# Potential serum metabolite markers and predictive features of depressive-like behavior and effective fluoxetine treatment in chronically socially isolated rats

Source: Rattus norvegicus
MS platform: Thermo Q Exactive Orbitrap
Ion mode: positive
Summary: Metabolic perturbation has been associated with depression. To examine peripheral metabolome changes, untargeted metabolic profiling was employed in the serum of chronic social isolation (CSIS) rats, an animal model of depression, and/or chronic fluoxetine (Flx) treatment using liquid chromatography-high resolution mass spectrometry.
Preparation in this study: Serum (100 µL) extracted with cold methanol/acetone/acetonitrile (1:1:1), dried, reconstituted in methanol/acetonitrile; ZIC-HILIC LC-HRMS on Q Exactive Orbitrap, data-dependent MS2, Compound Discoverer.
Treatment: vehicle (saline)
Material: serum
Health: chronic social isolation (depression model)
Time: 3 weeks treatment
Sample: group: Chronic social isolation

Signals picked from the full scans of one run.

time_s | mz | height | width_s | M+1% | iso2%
574 | 107.0601 | 5.1e4 | 29 | - | -
577 | 120.1016 | 1.6e6 | 16 | - | -
577 | 512.3334 | 1.1e6 | 23 | 26 | -
577 | 114.0660 | 7.0e5 | 36 | - | -
577 | 576.3278 | 6.0e5 | 20 | 24 | -
577 | 328.1379 | 3.8e5 | 26 | 14 | -
577 | 203.0519 | 2.9e5 | 23 | - | -
577 | 552.3284 | 2.6e5 | 13 | - | -
577 | 142.0858 | 2.0e5 | 20 | - | -
577 | 310.1275 | 1.5e5 | 26 | - | -
577 | 218.1380 | 1.3e5 | 23 | - | -
577 | 600.3283 | 1.3e5 | 10 | - | -
577 | 383.1145 | 1.3e5 | 29 | - | -
577 | 126.0217 | 1.3e5 | 16 | - | -
577 | 129.0656 | 1.1e5 | 26 | - | -
577 | 829.7117 | 1.1e5 | 32 | 63 | -
577 | 734.5659 | 7.8e4 | 29 | - | -
577 | 129.1040 | 7.6e4 | 29 | - | -
577 | 124.0887 | 4.9e4 | 29 | - | -
580 | 76.0755 | 1.6e6 | 10 | - | -
580 | 815.6969 | 1.1e6 | 16 | - | -
580 | 249.0079 | 8.6e5 | 13 | - | -
580 | 758.5670 | 8.3e5 | 16 | 54 | 25
580 | 159.1123 | 7.9e5 | 16 | - | -
580 | 123.0963 | 7.8e5 | 10 | - | -
580 | 80.0493 | 7.6e5 | 13 | - | -
580 | 277.0885 | 6.1e5 | 13 | - | -
580 | 592.3225 | 5.0e5 | 13 | - | -
580 | 213.9822 | 4.2e5 | 33 | - | -
580 | 782.5665 | 4.1e5 | 16 | 45 | -
580 | 810.5973 | 3.8e5 | 19 | 58 | 21
580 | 172.9559 | 3.6e5 | 32 | - | -
580 | 786.5979 | 3.5e5 | 13 | 45 | -
580 | 111.0551 | 3.0e5 | 26 | - | -
580 | 160.0964 | 2.0e5 | 10 | - | -
580 | 264.0776 | 1.9e5 | 13 | - | -
580 | 802.6843 | 1.6e5 | 16 | - | -
580 | 784.5793 | 1.6e5 | 16 | 49 | -
580 | 817.7031 | 1.5e5 | 26 | - | -
580 | 808.5815 | 1.5e5 | 16 | 47 | -
580 | 230.1380 | 1.4e5 | 20 | - | -
580 | 574.3138 | 1.4e5 | 13 | - | -
580 | 527.0467 | 1.4e5 | 19 | - | -
580 | 811.6657 | 1.2e5 | 32 | - | -
580 | 318.1438 | 1.2e5 | 16 | - | -
580 | 806.5643 | 1.2e5 | 13 | - | -
580 | 79.0414 | 1.1e5 | 82 | - | -
580 | 125.1064 | 1.1e5 | 23 | - | -
584 | 119.0831 | 1.1e6 | 16 | - | -
584 | 215.9792 | 1.8e5 | 20 | - | -
584 | 194.1171 | 1.7e5 | 26 | - | -
584 | 146.0807 | 1.7e5 | 26 | - | -
584 | 133.0606 | 1.7e5 | 29 | - | -
584 | 174.9528 | 1.4e5 | 23 | - | -
584 | 258.1328 | 1.3e5 | 16 | - | -
584 | 126.0659 | 1.2e5 | 23 | - | -
584 | 190.1070 | 1.1e5 | 13 | - | -
587 | 150.1121 | 1.5e6 | 10 | - | -
587 | 143.0810 | 1.3e5 | 16 | - | -
590 | 64.0158 | 8.6e5 | 13 | - | -
590 | 60.0445 | 6.7e5 | 26 | - | -
590 | 67.0417 | 3.5e5 | 365 | - | -
590 | 122.0266 | 2.9e5 | 49 | - | -
590 | 219.1332 | 2.7e5 | 13 | - | -
590 | 112.1118 | 2.5e5 | 13 | - | -
590 | 448.2071 | 1.7e5 | 13 | - | -
590 | 114.0910 | 1.7e5 | 36 | - | -
590 | 201.1229 | 1.6e5 | 13 | - | -
590 | 132.0553 | 9.2e4 | 29 | - | -
590 | 126.0339 | 7.7e4 | 32 | - | -
593 | 61.0398 | 1.3e6 | 62 | - | -
593 | 83.0628 | 7.0e5 | 29 | - | -
593 | 74.0963 | 6.1e5 | 32 | - | -
593 | 105.0421 | 5.9e5 | 26 | - | -
593 | 138.9949 | 3.5e5 | 26 | - | -
593 | 88.0755 | 3.0e5 | 68 | - | -
593 | 171.1487 | 1.8e5 | 95 | - | -
597 | 182.9847 | 1.2e6 | 19 | - | -
597 | 83.0576 | 5.6e5 | 26 | - | -
597 | 88.0391 | 3.9e5 | 49 | - | -
597 | 197.0002 | 3.1e5 | 39 | - | -
600 | 84.0806 | 1.3e6 | 16 | - | -
600 | 275.1955 | 1.2e6 | 13 | - | -
600 | 118.0522 | 8.3e5 | 26 | - | -
600 | 295.1276 | 4.8e5 | 13 | - | -
600 | 128.0702 | 2.9e5 | 88 | - | -
600 | 260.1596 | 2.4e5 | 13 | - | -
600 | 76.0392 | 8.8e4 | 49 | - | -
603 | 156.0738 | 1.3e6 | 10 | - | -
603 | 236.1616 | 9.3e5 | 13 | - | -
603 | 144.0806 | 4.0e5 | 10 | - | -
606 | 255.1330 | 1.0e6 | 16 | - | -
606 | 118.0970 | 6.6e5 | 13 | - | -
606 | 118.0984 | 6.1e5 | 26 | - | -
606 | 70.0646 | 4.7e5 | 13 | - | -
606 | 180.0861 | 4.1e5 | 16 | - | -
606 | 154.9898 | 3.1e5 | 32 | - | -
613 | 104.0699 | 7.8e5 | 13 | - | -
613 | 116.0644 | 5.4e5 | 13 | - | -
613 | 203.1497 | 4.4e5 | 13 | - | -
616 | 138.0519 | 1.2e6 | 13 | - | -
616 | 79.0289 | 3.9e5 | 375 | - | -
616 | 98.0599 | 1.5e5 | 13 | - | -
616 | 174.1120 | 1.5e5 | 13 | - | -
619 | 74.0963 | 6.6e5 | 13 | - | -
619 | 158.0808 | 2.5e5 | 23 | - | -
619 | 124.0390 | 2.1e5 | 16 | - | -
619 | 786.5967 | 8.2e4 | 26 | - | -
619 | 61.0528 | 5.7e4 | 13 | - | -
622 | 105.0738 | 1.6e6 | 13 | - | -
622 | 456.1850 | 5.6e5 | 26 | - | -
622 | 282.1136 | 5.5e5 | 10 | - | -
622 | 83.0576 | 4.3e5 | 13 | - | -
622 | 148.0965 | 2.6e5 | 26 | - | -
622 | 212.0946 | 1.8e5 | 29 | - | -
622 | 224.0110 | 1.6e5 | 16 | - | -
622 | 230.1494 | 1.3e5 | 10 | - | -
622 | 76.0756 | 1.2e5 | 13 | - | -
622 | 104.0663 | 9.9e4 | 13 | - | -
622 | 133.0606 | 9.8e4 | 17 | - | -
622 | 111.0552 | 8.5e4 | 23 | - | -
622 | 181.9878 | 7.3e4 | 20 | - | -
622 | 523.3574 | 6.8e4 | 23 | - | -
622 | 88.0504 | 4.6e4 | 26 | - | -
622 | 188.0914 | 3.5e4 | 20 | - | -
626 | 178.0858 | 1.3e6 | 13 | - | -
626 | 245.1489 | 8.8e5 | 13 | 10 | -
626 | 132.0653 | 3.3e5 | 13 | - | -
626 | 88.0391 | 3.0e5 | 33 | - | -
626 | 297.1437 | 9.4e4 | 26 | - | -
626 | 152.0703 | 6.5e4 | 13 | - | -
626 | 80.9478 | 6.1e4 | 16 | - | -
626 | 114.0548 | 5.9e4 | 20 | - | -
626 | 164.0914 | 4.9e4 | 10 | - | -
626 | 93.0446 | 4.9e4 | 26 | - | -
626 | 168.1226 | 4.1e4 | 16 | - | -
626 | 142.1225 | 3.9e4 | 16 | - | -
626 | 138.0911 | 3.7e4 | 16 | - | -
626 | 232.1174 | 3.6e4 | 17 | - | -
626 | 235.0893 | 3.6e4 | 16 | - | -
626 | 89.0708 | 3.6e4 | 13 | - | -
626 | 107.9665 | 2.9e4 | 13 | - | -
626 | 200.2368 | 2.6e4 | 16 | - | -
626 | 381.2589 | 2.2e4 | 16 | - | -
629 | 134.0808 | 1.1e6 | 10 | - | -
629 | 123.0550 | 9.1e5 | 13 | 4 | -
629 | 64.0159 | 7.7e5 | 36 | - | -
629 | 255.0969 | 5.3e5 | 10 | - | -
629 | 86.0598 | 3.9e5 | 13 | - | -
629 | 280.1383 | 3.5e5 | 23 | 14 | -
629 | 181.0080 | 1.2e5 | 16 | - | -
629 | 216.1225 | 1.1e5 | 23 | - | -
629 | 342.3357 | 9.7e4 | 23 | - | -
629 | 103.0864 | 9.3e4 | 13 | - | -
629 | 173.0782 | 8.8e4 | 16 | - | -
629 | 96.0442 | 5.8e4 | 20 | - | -
629 | 518.3202 | 5.6e4 | 20 | - | -
629 | 241.0814 | 5.4e4 | 20 | - | -
629 | 204.1338 | 5.4e4 | 16 | - | -
629 | 82.0525 | 4.6e4 | 20 | - | -
629 | 228.1954 | 4.5e4 | 16 | - | -
629 | 174.1273 | 4.3e4 | 16 | - | -
629 | 328.3201 | 4.2e4 | 16 | - | -
629 | 546.3503 | 3.7e4 | 16 | - | -
629 | 131.1621 | 3.5e4 | 16 | - | -
629 | 813.6803 | 3.5e4 | 16 | - | -
629 | 171.1125 | 3.0e4 | 13 | - | -
629 | 171.1375 | 3.0e4 | 16 | - | -
629 | 811.6008 | 2.9e4 | 16 | - | -
629 | 92.0367 | 2.9e4 | 16 | - | -
629 | 96.9216 | 2.8e4 | 16 | - | -
629 | 180.1018 | 2.5e4 | 13 | - | -
632 | 123.0852 | 8.9e5 | 26 | - | -
632 | 259.0918 | 8.0e5 | 13 | - | -
632 | 127.1227 | 7.3e5 | 10 | - | -
632 | 105.0421 | 6.6e5 | 29 | - | -
632 | 194.1172 | 2.8e5 | 39 | - | -
632 | 146.0807 | 1.5e5 | 36 | - | -
632 | 231.1446 | 1.5e5 | 10 | - | -
632 | 196.0965 | 1.4e5 | 10 | - | -
632 | 175.1074 | 9.3e4 | 17 | - | -
632 | 167.0125 | 6.7e4 | 13 | - | -
632 | 366.3352 | 6.1e4 | 26 | - | -
632 | 302.1201 | 5.9e4 | 13 | - | -
632 | 155.1176 | 5.4e4 | 16 | - | -
632 | 222.0675 | 5.0e4 | 16 | - | -
632 | 100.0391 | 4.0e4 | 20 | - | -
632 | 144.0805 | 3.9e4 | 16 | - | -
632 | 167.0448 | 3.8e4 | 13 | - | -
632 | 85.0840 | 3.6e4 | 13 | - | -
632 | 90.9765 | 3.5e4 | 13 | - | -
632 | 160.0368 | 3.5e4 | 13 | - | -
632 | 97.0395 | 3.5e4 | 20 | - | -
632 | 222.0854 | 3.3e4 | 16 | - | -
632 | 209.1379 | 2.6e4 | 16 | - | -
632 | 808.5798 | 2.6e4 | 13 | - | -
632 | 86.0234 | 2.4e4 | 16 | - | -
636 | 262.1278 | 2.6e5 | 16 | - | -
636 | 126.0182 | 2.2e4 | 13 | - | -
639 | 227.1385 | 3.0e5 | 10 | - | -
